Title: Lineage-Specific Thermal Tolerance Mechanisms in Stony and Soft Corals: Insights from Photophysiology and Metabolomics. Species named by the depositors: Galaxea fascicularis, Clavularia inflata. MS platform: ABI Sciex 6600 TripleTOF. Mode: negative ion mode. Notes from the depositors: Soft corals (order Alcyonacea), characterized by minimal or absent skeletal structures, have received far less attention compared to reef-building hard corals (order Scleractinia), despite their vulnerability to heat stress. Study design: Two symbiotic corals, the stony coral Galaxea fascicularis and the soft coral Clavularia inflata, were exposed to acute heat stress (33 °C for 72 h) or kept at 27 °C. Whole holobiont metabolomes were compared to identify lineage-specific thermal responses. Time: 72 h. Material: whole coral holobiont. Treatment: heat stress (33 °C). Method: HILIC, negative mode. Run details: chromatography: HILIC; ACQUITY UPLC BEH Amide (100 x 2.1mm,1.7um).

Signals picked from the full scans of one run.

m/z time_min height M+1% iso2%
708.6354 5.45 2.9e3 - -
690.7789 5.45 2.7e3 - -
828.6833 5.45 2.7e3 - -
810.5805 5.45 2.4e3 - -
830.6659 5.45 2.4e3 - -
370.9442 5.45 2.4e3 - -
832.6462 5.45 2.3e3 - -
256.9901 5.45 2.0e3 - -
766.6762 5.45 1.9e3 - -
684.7310 5.45 1.9e3 - -
557.3370 5.45 1.8e3 - -
336.8206 5.46 3.0e4 4 22
114.9799 5.46 1.7e4 - -
160.9487 5.46 1.7e4 - -
532.7751 5.46 1.6e4 8 -
374.7710 5.46 1.3e4 - -
534.7556 5.46 1.2e4 - -
390.8022 5.46 1.2e4 - -
472.7471 5.46 1.1e4 6 -
572.7112 5.46 1.1e4 9 -
196.9250 5.46 1.0e4 - -
546.8200 5.46 1.0e4 9 48
632.7320 5.46 8.9e3 9 -
536.7355 5.46 8.3e3 - -
570.7226 5.46 8.2e3 9 -
628.7639 5.46 8.1e3 14 -
254.9663 5.46 7.8e3 7 -
488.7781 5.46 7.3e3 - -
212.9563 5.46 6.6e3 - -
644.7955 5.46 6.4e3 - -
670.6859 5.46 6.3e3 15 -
728.7296 5.46 5.6e3 - -
586.7537 5.46 5.4e3 - -
730.7097 5.46 5.0e3 - -
732.6891 5.46 4.8e3 13 -
710.6245 5.46 4.6e3 10 -
592.7992 5.46 4.3e3 - -
668.6994 5.46 4.0e3 - -
726.7418 5.46 3.8e3 - -
490.7749 5.46 3.6e3 - -
768.6649 5.46 3.6e3 - -
354.9161 5.46 3.5e3 - -
646.7920 5.46 3.4e3 - -
770.6434 5.46 3.0e3 - -
626.6890 5.46 2.9e3 - -
354.9644 5.46 2.9e3 - -
588.7507 5.46 2.6e3 - -
772.6267 5.46 2.5e3 - -
614.6439 5.46 2.5e3 - -
808.6015 5.46 2.4e3 - -
530.7112 5.46 2.4e3 - -
848.5360 5.46 2.2e3 - -
452.8920 5.46 2.2e3 - -
594.7794 5.46 2.1e3 - -
576.6840 5.46 2.0e3 - -
338.9362 5.46 1.9e3 - -
604.8598 5.46 1.8e3 - -
292.8262 5.47 1.2e4 - -
474.7355 5.47 1.1e4 - -
398.8198 5.47 6.6e3 - -
376.7698 5.47 6.1e3 - -
672.6694 5.47 5.8e3 16 -
636.6905 5.47 5.5e3 10 32
977.4764 5.47 5.2e3 55 -
612.6487 5.47 5.0e3 - -
438.7708 5.47 5.0e3 - -
256.9374 5.47 4.9e3 - -
430.7372 5.47 4.8e3 - -
728.7256 5.47 4.8e3 - -
528.7115 5.47 3.7e3 - -
736.6497 5.47 3.0e3 - -
538.7300 5.47 2.4e3 - -
278.9276 5.47 2.2e3 - -
774.6089 5.47 1.9e3 - -
834.6248 5.47 1.8e3 - -
812.5667 5.47 1.8e3 - -
850.5204 5.47 1.8e3 - -
198.9042 5.48 7.2e3 - -
154.9146 5.48 5.6e3 - -
476.7288 5.48 3.4e3 - -
712.6058 5.48 3.2e3 - -
514.6822 5.48 3.2e3 - -
270.1458 5.48 2.7e3 - -
300.8590 5.48 2.7e3 - -
750.5621 5.48 2.3e3 - -
650.5950 5.48 1.9e3 - -
245.0423 5.49 6.1e3 - -
318.8623 5.49 2.0e3 - -
301.1394 5.50 2.1e3 - -
220.8860 5.52 4.0e3 - -
254.8659 5.52 3.2e3 - -
783.1311 5.52 2.5e3 - -
320.8315 5.52 2.1e3 - -
331.0681 5.52 1.8e3 - -
584.3726 5.52 1.7e3 - -
685.1544 5.53 1.5e4 28 12
237.0602 5.53 9.5e3 8 -
293.1122 5.53 5.8e3 14 -
625.1341 5.53 4.8e3 23 -
745.1758 5.53 3.7e3 23 -
214.9273 5.53 1.7e3 - -
647.2001 5.54 3.3e4 27 8
763.2583 5.54 4.7e3 - -
238.8842 5.54 1.8e3 - -
650.1749 5.56 1.7e4 24 8
661.1776 5.56 3.1e3 - -
175.0713 5.56 2.4e3 - -
367.2072 5.57 3.4e3 - -
723.2175 5.57 3.0e3 - -
340.0138 5.57 2.2e3 - -
573.3005 5.57 2.1e3 - -
396.1239 5.58 2.4e3 24 -
135.0292 5.59 6.7e3 - -
209.0321 5.59 3.4e3 - -
485.3065 5.59 3.3e3 37 -
251.0425 5.59 3.1e3 - -
153.0661 5.60 8.5e3 - -
179.0546 5.60 3.5e3 - -
539.3276 5.60 3.5e3 30 -
429.1238 5.60 2.7e3 - -
500.2080 5.60 2.1e3 - -
295.0781 5.60 2.1e3 - -
154.0619 5.61 2.1e3 - -
515.3165 5.62 2.9e4 25 4
718.2473 5.62 7.8e3 27 8
168.0167 5.62 6.5e3 - -
322.0899 5.62 5.6e3 - -
239.0756 5.62 2.6e3 - -
352.1232 5.62 2.6e3 - -
306.1155 5.62 2.2e3 - -
216.0988 5.62 1.8e3 - -
283.1120 5.63 3.1e4 13 -
299.0860 5.63 3.0e4 10 11
88.0402 5.63 2.3e4 4 -
130.0611 5.63 1.9e4 5 -
483.1905 5.63 1.1e4 16 -
212.0520 5.63 4.7e3 13 14
152.0386 5.63 3.0e3 - -
241.0900 5.63 2.7e3 - -
257.0670 5.63 2.5e3 - -
404.1741 5.63 2.5e3 - -
228.0311 5.63 2.3e3 - -
442.1645 5.63 2.3e3 - -
454.1630 5.63 1.8e3 - -
397.0087 5.64 5.2e3 - -
415.1176 5.64 3.3e3 - -
436.1543 5.64 1.9e3 - -
747.3294 5.64 1.7e3 - -
290.0685 5.65 3.2e3 - -
556.3419 5.65 2.7e3 - -
128.0348 5.65 2.5e3 - -
227.1023 5.65 2.5e3 - -
148.0066 5.65 2.2e3 - -
600.3672 5.65 1.8e3 - -
165.0185 5.66 2.0e4 8 -
121.0291 5.66 1.2e4 10 -
374.1662 5.66 1.9e3 - -
259.1290 5.67 2.4e4 12 -
337.9036 5.67 7.0e3 - -
142.0867 5.67 3.3e3 - -
241.1184 5.67 3.0e3 - -
119.0164 5.67 2.0e3 - -
459.2177 5.67 1.8e3 - -
94.9803 5.68 2.6e3 - -
372.1869 5.69 4.4e3 - -
285.0274 5.69 4.0e3 - -
589.2367 5.69 1.9e3 - -
61.9886 5.70 1.4e4 - -
152.0350 5.70 4.1e3 8 -
227.0480 5.70 3.7e3 14 -
245.0587 5.70 3.4e3 - -
60.9931 5.71 6.5e3 - -
489.2279 5.71 3.1e3 - -
259.0116 5.72 5.7e3 - -
414.2696 5.72 3.5e3 - -
243.0176 5.72 2.8e3 - -
187.1077 5.73 1.1e4 8 -
195.0500 5.73 6.2e3 7 -
360.1523 5.73 3.1e3 - -
683.4085 5.73 2.1e3 29 19
157.0612 5.74 1.7e4 7 -
146.0815 5.74 9.2e3 6 -
241.0919 5.74 2.1e3 - -
101.0241 5.74 2.1e3 - -
118.0504 5.75 8.2e3 - -
220.1178 5.75 8.1e3 8 -
222.0979 5.75 2.4e3 - -
168.0769 5.75 2.1e3 - -
160.0972 5.75 2.0e3 - -
186.0875 5.76 1.0e4 - -
248.0768 5.76 2.0e3 - -
407.1530 5.77 4.4e3 - -
460.1781 5.77 3.6e3 20 -
384.1868 5.77 2.2e3 - -
109.0404 5.77 2.2e3 - -
428.2844 5.77 2.0e3 17 -
421.1702 5.78 2.6e4 23 4
196.1080 5.78 1.0e4 10 -
93.0454 5.78 6.7e3 - -
438.2082 5.78 6.4e3 21 -
